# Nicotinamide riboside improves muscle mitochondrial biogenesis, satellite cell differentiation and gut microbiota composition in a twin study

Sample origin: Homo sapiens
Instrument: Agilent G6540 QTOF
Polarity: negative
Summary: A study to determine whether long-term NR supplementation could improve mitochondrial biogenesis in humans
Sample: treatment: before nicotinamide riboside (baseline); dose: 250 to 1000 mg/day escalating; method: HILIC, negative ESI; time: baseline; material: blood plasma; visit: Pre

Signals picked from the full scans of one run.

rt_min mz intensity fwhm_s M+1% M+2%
1.89 741.006 1.0e3 7 - -
1.89 817.004 1.0e3 23 - -
1.90 566.997 1.5e3 38 - -
1.90 552.998 1.5e3 19 - -
1.90 482.999 1.4e3 4 - -
1.90 366.996 1.4e3 21 - -
1.90 340.996 1.3e3 37 - -
1.90 242.988 1.2e3 4 - -
1.91 348.994 1.5e3 23 - -
1.91 668.999 1.2e3 20 - -
1.91 771.003 1.1e3 41 - -
1.91 594.992 1.1e3 6 - -
1.91 783.008 1.0e3 9 - -
1.92 590.997 1.4e3 73 - -
1.92 666.999 1.4e3 42 - -
1.92 680.999 1.3e3 26 - -
1.92 556.994 1.1e3 17 - -
1.92 769.001 1.1e3 26 - -
1.93 494.996 1.3e3 21 - -
1.93 569.001 1.2e3 26 - -
1.93 512.999 1.2e3 8 - -
1.94 698.996 1.3e3 20 - -
1.94 558.998 1.1e3 13 - -
1.94 248.994 1.0e3 11 - -
1.95 482.992 1.5e3 23 - -
1.95 462.999 1.3e3 5 - -
1.95 775.001 1.2e3 21 - -
1.95 684.996 1.1e3 15 - -
1.95 624.997 1.1e3 18 - -
1.95 859.005 1.1e3 21 - -
1.96 484.994 1.6e3 51 - -
1.96 602.996 1.6e3 53 - -
1.96 292.988 1.5e3 100 - -
1.96 362.993 1.2e3 20 - -
1.96 787.014 1.0e3 5 - -
1.97 434.995 1.6e3 13 - -
1.97 492.996 1.5e3 48 - -
1.97 476.993 1.4e3 15 - -
1.97 418.996 1.3e3 4 - -
1.97 266.991 1.0e3 4 - -
1.98 757.005 1.2e3 29 - -
1.99 377.096 1.5e3 4 - -
1.99 640.994 1.3e3 13 - -
1.99 402.994 1.3e3 22 - -
1.99 610.997 1.2e3 32 - -
2.01 422.996 1.6e3 12 - -
2.01 659.000 1.5e3 21 - -
2.01 466.993 1.3e3 19 - -
2.01 252.991 1.2e3 9 - -
2.01 615.001 1.2e3 8 - -
2.01 656.999 1.2e3 29 - -
2.01 824.999 1.0e3 14 - -
2.02 157.037 1.7e3 4 - -
2.02 622.996 1.3e3 28 - -
2.02 711.002 1.2e3 28 - -
2.02 781.001 1.2e3 38 - -
2.02 777.003 1.2e3 46 - -
2.02 304.994 1.1e3 22 - -
2.02 254.991 1.1e3 26 - -
2.02 613.005 1.1e3 6 - -
2.02 830.998 1.1e3 17 - -
2.03 338.995 1.5e3 21 - -
2.03 322.996 1.4e3 28 - -
2.03 596.994 1.3e3 5 - -
2.03 474.995 1.3e3 27 - -
2.03 654.997 1.3e3 82 - -
2.03 528.994 1.2e3 10 - -
2.04 506.995 1.5e3 71 - -
2.04 626.999 1.3e3 17 - -
2.04 681.004 1.2e3 10 - -
2.04 476.988 1.1e3 5 - -
2.05 580.998 1.7e3 28 - -
2.05 344.990 1.4e3 7 - -
2.05 336.991 1.4e3 10 - -
2.05 508.998 1.2e3 5 - -
2.05 380.993 1.1e3 7 - -
2.05 330.991 1.0e3 6 - -
2.06 630.995 1.2e3 7 - -
2.06 805.003 1.2e3 44 - -
2.06 302.989 1.2e3 6 - -
2.06 816.997 1.1e3 7 - -
2.06 821.006 1.0e3 13 - -
2.06 791.004 1.0e3 63 - -
2.06 577.002 1.0e3 4 - -
2.07 515.000 1.3e3 15 - -
2.07 626.997 1.3e3 13 - -
2.07 332.993 1.1e3 14 - -
2.07 680.992 1.1e3 11 - -
2.07 907.007 1.0e3 14 - -
2.07 803.005 1.0e3 10 - -
2.08 520.991 1.5e3 20 - -
2.08 537.003 1.4e3 3 - -
2.08 560.998 1.4e3 28 - -
2.08 370.998 1.4e3 10 - -
2.08 548.992 1.2e3 7 - -
2.08 280.986 1.2e3 18 - -
2.08 623.001 1.1e3 9 - -
2.08 663.008 1.1e3 6 - -
2.09 119.036 1.4e3 13 - -
2.09 256.989 1.3e3 5 - -
2.09 669.002 1.3e3 18 - -
2.09 705.000 1.1e3 16 - -
2.09 735.001 1.1e3 40 - -
2.10 458.996 1.4e3 8 - -
2.10 605.002 1.2e3 10 - -
2.10 476.994 1.1e3 9 - -
2.10 911.005 1.0e3 78 - -
2.10 909.003 1.0e3 14 - -
2.10 810.994 1.0e3 6 - -
2.11 344.985 1.6e3 16 - -
2.11 632.998 1.5e3 77 - -
2.11 845.002 1.0e3 46 - -
2.12 420.998 1.4e3 27 - -
2.12 504.996 1.4e3 9 - -
2.12 528.996 1.4e3 51 - -
2.12 582.992 1.3e3 5 - -
2.12 488.998 1.2e3 4 - -
2.13 597.002 1.5e3 2 - -
2.13 604.998 1.4e3 87 - -
2.13 707.001 1.2e3 22 - -
2.13 242.989 1.0e3 23 - -
2.13 893.003 1.0e3 34 - -
2.14 316.992 1.5e3 28 - -
2.14 456.993 1.5e3 42 - -
2.14 414.997 1.5e3 40 - -
2.14 614.993 1.4e3 6 - -
2.14 320.999 1.3e3 10 - -
2.14 683.005 1.1e3 12 - -
2.14 462.999 1.0e3 4 - -
2.14 240.994 1.0e3 6 - -
2.15 372.998 1.4e3 26 - -
2.15 518.997 1.4e3 11 - -
2.15 667.000 1.1e3 37 - -
2.16 372.992 1.5e3 6 - -
2.16 628.999 1.5e3 75 - -
2.16 426.991 1.4e3 60 - -
2.16 262.994 1.4e3 43 - -
2.16 486.994 1.3e3 6 - -
2.17 464.993 1.3e3 12 - -
2.17 700.996 1.1e3 9 - -
2.18 500.993 1.5e3 63 - -
2.18 733.001 1.1e3 13 - -
2.18 754.993 1.1e3 6 - -
2.18 839.008 1.0e3 35 - -
2.19 368.990 1.6e3 30 - -
2.19 302.992 1.3e3 13 - -
2.19 741.001 1.2e3 8 - -
2.19 692.998 1.1e3 30 - -
2.20 709.003 1.2e3 15 - -
2.20 594.994 1.2e3 15 - -
2.20 240.989 1.1e3 12 - -
2.20 212.995 1.0e3 17 - -
2.21 422.994 1.5e3 6 - -
2.21 516.994 1.3e3 10 - -
2.21 496.995 1.2e3 26 - -
2.21 548.994 1.1e3 9 - -
2.21 841.003 1.0e3 65 - -
2.21 626.992 1.0e3 7 - -
2.22 645.001 1.1e3 24 - -
2.22 665.001 1.1e3 16 - -
2.22 907.003 1.1e3 10 - -
2.23 568.999 1.7e3 15 - -
2.23 352.991 1.2e3 35 - -
2.23 515.000 1.2e3 12 - -
2.23 290.998 1.0e3 7 - -
2.24 420.993 1.4e3 9 - -
2.24 348.996 1.1e3 18 - -
2.24 660.996 1.0e3 5 - -
2.25 448.993 1.4e3 10 - -
2.25 688.999 1.3e3 56 - -
2.25 442.994 1.3e3 49 - -
2.25 865.003 1.1e3 64 - -
2.26 466.998 1.3e3 5 - -
2.26 755.007 1.2e3 7 - -
2.26 570.990 1.2e3 4 - -
2.26 414.992 1.1e3 14 - -
2.26 682.994 1.1e3 12 - -
2.27 552.994 1.5e3 14 - -
2.27 346.998 1.2e3 8 - -
2.27 641.000 1.1e3 12 - -
2.27 698.997 1.1e3 48 - -
2.27 801.004 1.0e3 18 - -
2.28 482.998 1.4e3 13 - -
2.28 658.994 1.1e3 9 - -
2.28 168.990 1.1e3 9 - -
2.28 675.008 1.1e3 7 - -
2.29 336.991 1.3e3 12 - -
2.29 737.000 1.2e3 19 - -
2.29 512.995 1.2e3 18 - -
2.29 769.001 1.0e3 40 - -
2.29 238.996 1.0e3 24 - -
2.30 380.997 1.5e3 21 - -
2.31 486.997 1.5e3 13 - -
2.31 362.991 1.3e3 9 - -
2.31 332.994 1.2e3 9 - -
2.31 558.992 1.2e3 12 - -
2.31 610.998 1.1e3 7 - -
2.31 732.999 1.1e3 9 - -
2.32 388.993 1.5e3 18 - -
2.32 226.992 1.4e3 20 - -
2.32 546.996 1.3e3 28 - -
2.32 386.994 1.2e3 6 - -
2.32 606.995 1.1e3 10 - -
2.32 286.988 1.1e3 18 - -
2.32 710.997 1.0e3 5 - -
2.33 466.990 1.3e3 5 - -
2.33 556.997 1.3e3 28 - -
2.33 574.995 1.2e3 30 - -
2.33 444.994 1.1e3 10 - -
2.34 392.988 1.5e3 15 - -
2.34 342.988 1.4e3 32 - -
2.34 360.996 1.3e3 7 - -
2.34 578.996 1.3e3 9 - -
2.34 514.994 1.2e3 11 - -
2.34 595.001 1.2e3 35 - -
2.34 424.990 1.1e3 12 - -
2.34 845.003 1.1e3 36 - -
2.34 304.989 1.1e3 8 - -
2.34 258.997 1.1e3 15 - -
2.34 328.991 1.1e3 26 - -
2.34 774.993 1.0e3 9 - -
2.35 368.988 1.6e3 12 - -
2.35 488.992 1.5e3 26 - -
2.35 582.994 1.5e3 13 - -
2.35 394.986 1.2e3 7 - -
2.35 605.003 1.2e3 6 - -
2.35 650.999 1.2e3 9 - -
2.35 613.000 1.1e3 12 - -
2.35 494.995 1.1e3 10 - -
2.36 749.001 1.4e3 87 - -
2.36 370.994 1.4e3 13 - -
2.36 731.002 1.2e3 29 - -
2.36 320.995 1.2e3 16 - -
2.36 789.004 1.1e3 61 - -
2.37 600.998 1.4e3 32 - -
2.37 292.985 1.0e3 4 - -
2.38 183.016 1.6e3 3 - -
2.38 566.998 1.4e3 39 - -
2.39 404.995 1.6e3 18 - -
2.39 582.999 1.5e3 12 - -
2.39 544.997 1.4e3 20 - -
2.39 420.991 1.3e3 6 - -
2.39 516.996 1.3e3 28 - -
2.39 250.992 1.3e3 10 - -
2.39 276.991 1.2e3 6 - -
2.39 620.993 1.1e3 10 - -
2.39 815.001 1.0e3 20 - -
2.39 817.003 1.0e3 25 - -
2.39 639.004 1.0e3 8 - -
2.39 362.996 1.0e3 3 - -
2.40 302.988 1.4e3 7 - -
2.40 706.995 1.2e3 12 - -
2.40 785.002 1.1e3 17 - -
2.41 368.991 1.7e3 9 - -
2.41 372.995 1.4e3 48 - -
2.41 410.993 1.3e3 48 - -
2.41 402.994 1.2e3 4 - -
2.41 885.005 1.0e3 46 - -
2.41 176.998 1.0e3 40 - -
2.42 288.996 1.5e3 35 - -
2.42 394.994 1.4e3 11 - -
2.42 556.993 1.3e3 32 - -
2.42 663.000 1.2e3 31 - -
2.43 274.992 1.5e3 49 - -
2.43 678.999 1.4e3 49 - -
2.43 248.961 1.1e3 18 - -
2.43 741.005 1.1e3 11 - -
2.43 426.995 1.0e3 5 - -
2.44 316.991 1.4e3 7 - -
2.45 730.995 1.4e3 4 - -
2.45 306.996 1.3e3 20 - -
2.45 761.002 1.1e3 51 - -
2.46 476.992 1.3e3 17 - -
2.46 512.992 1.3e3 9 - -
2.46 857.001 1.2e3 30 - -
2.46 743.000 1.2e3 68 - -
2.47 462.995 1.4e3 40 - -
2.47 520.996 1.3e3 28 - -
2.47 478.994 1.3e3 38 - -
2.47 493.000 1.2e3 7 - -
2.47 643.000 1.1e3 65 - -
2.47 657.001 1.1e3 9 - -
2.47 424.996 1.0e3 4 - -
2.47 831.005 1.0e3 43 - -
2.48 354.989 1.5e3 17 - -
2.48 554.993 1.3e3 18 - -
2.48 598.997 1.3e3 64 - -
2.48 360.991 1.3e3 9 - -
2.48 298.995 1.2e3 41 - -
2.48 681.000 1.1e3 20 - -
2.48 721.000 1.1e3 46 - -
2.49 472.997 1.5e3 77 - -
2.49 537.001 1.5e3 9 - -
2.49 336.991 1.4e3 24 - -
2.49 402.998 1.4e3 6 - -
2.49 480.997 1.3e3 9 - -
2.49 638.998 1.2e3 44 - -
2.49 627.003 1.2e3 29 - -
2.49 250.993 1.2e3 7 - -
2.49 753.001 1.1e3 50 - -
2.49 380.990 1.1e3 12 - -
2.49 807.000 1.1e3 6 - -
2.50 518.996 1.6e3 31 - -
2.50 508.996 1.6e3 15 - -
2.50 424.993 1.5e3 6 - -
2.50 608.995 1.5e3 65 - -
2.50 540.994 1.4e3 74 - -
2.50 578.995 1.4e3 7 - -
2.50 713.001 1.3e3 74 - -
2.50 448.998 1.3e3 7 - -
2.50 302.991 1.3e3 20 - -
2.50 600.997 1.2e3 4 - -
2.50 759.004 1.1e3 24 - -
2.50 719.007 1.1e3 10 - -
2.50 835.005 1.1e3 10 - -
2.50 134.865 1.1e3 18 - -
2.50 887.004 1.0e3 75 - -
2.50 290.993 1.0e3 7 - -
2.51 505.000 1.7e3 20 - -
2.51 580.998 1.6e3 27 - -
2.51 418.993 1.6e3 28 - -
2.51 434.994 1.5e3 36 - -
2.51 549.000 1.5e3 20 - -
2.51 564.997 1.5e3 46 - -
2.51 378.998 1.3e3 17 - -
2.51 641.000 1.3e3 9 - -
2.51 730.999 1.2e3 10 - -
2.51 645.001 1.2e3 17 - -
2.51 519.000 1.2e3 6 - -
2.51 672.991 1.2e3 9 - -
2.51 576.997 1.2e3 33 - -
2.51 404.997 1.2e3 5 - -
2.51 767.000 1.2e3 97 - -
2.51 805.001 1.2e3 58 - -
2.51 716.998 1.1e3 57 - -
2.51 282.996 1.1e3 33 - -
2.51 803.007 1.1e3 23 - -
2.51 280.991 1.1e3 17 - -
2.51 851.007 1.1e3 13 - -
2.51 756.998 1.1e3 28 - -
2.51 739.003 1.0e3 21 - -
2.52 522.996 1.6e3 64 - -
2.52 614.998 1.3e3 30 - -
2.52 777.013 1.3e3 6 - -
2.52 711.000 1.3e3 45 - -
2.52 322.992 1.3e3 5 - -
2.52 488.999 1.2e3 9 - -
2.52 781.006 1.2e3 10 - -
2.52 512.999 1.2e3 17 - -
2.52 191.019 1.2e3 7 - -
2.52 364.992 1.2e3 9 - -
2.52 811.004 1.1e3 30 - -
2.52 118.992 1.1e3 20 - -
2.52 732.997 1.1e3 9 - -
2.52 826.995 1.1e3 7 - -
2.52 847.004 1.0e3 26 - -
2.53 386.991 1.6e3 41 - -
2.53 450.994 1.5e3 17 - -
2.53 572.995 1.4e3 32 - -
2.53 486.996 1.4e3 34 - -
2.53 531.000 1.4e3 33 - -
2.53 630.999 1.3e3 50 - -
2.53 793.002 1.3e3 62 - -
2.53 330.989 1.1e3 7 - -
2.53 771.003 1.1e3 27 - -
2.53 809.010 1.1e3 7 - -
2.53 192.991 1.1e3 27 - -
2.53 859.003 1.0e3 34 - -
2.54 406.992 1.5e3 28 - -
2.54 464.996 1.3e3 26 - -
2.54 398.997 1.3e3 48 - -
2.54 778.998 1.2e3 4 - -
2.54 827.007 1.1e3 21 - -
2.54 661.001 1.0e3 20 - -
2.56 648.998 1.3e3 63 - -
2.56 582.992 1.2e3 6 - -
2.56 240.992 1.2e3 3 - -
2.56 180.989 1.1e3 23 - -
2.56 802.998 1.0e3 7 - -
2.57 334.995 1.3e3 5 - -
2.57 430.991 1.2e3 4 - -
2.57 547.003 1.2e3 12 - -
2.57 750.998 1.1e3 12 - -
2.57 380.997 1.0e3 7 - -
2.58 414.998 1.4e3 9 - -
2.58 340.998 1.4e3 4 - -
2.58 259.001 1.3e3 15 - -
2.58 590.991 1.1e3 6 - -
2.58 330.996 1.0e3 8 - -
2.58 895.009 1.0e3 29 - -
2.59 568.999 1.6e3 34 - -
2.59 334.993 1.4e3 23 - -
2.59 534.990 1.4e3 4 - -
2.59 514.998 1.3e3 34 - -
2.59 424.996 1.2e3 6 - -
2.59 364.998 1.2e3 15 - -
2.59 362.989 1.2e3 13 - -
2.59 524.995 1.1e3 13 - -
2.59 560.995 1.1e3 28 - -
2.60 414.997 1.6e3 28 - -
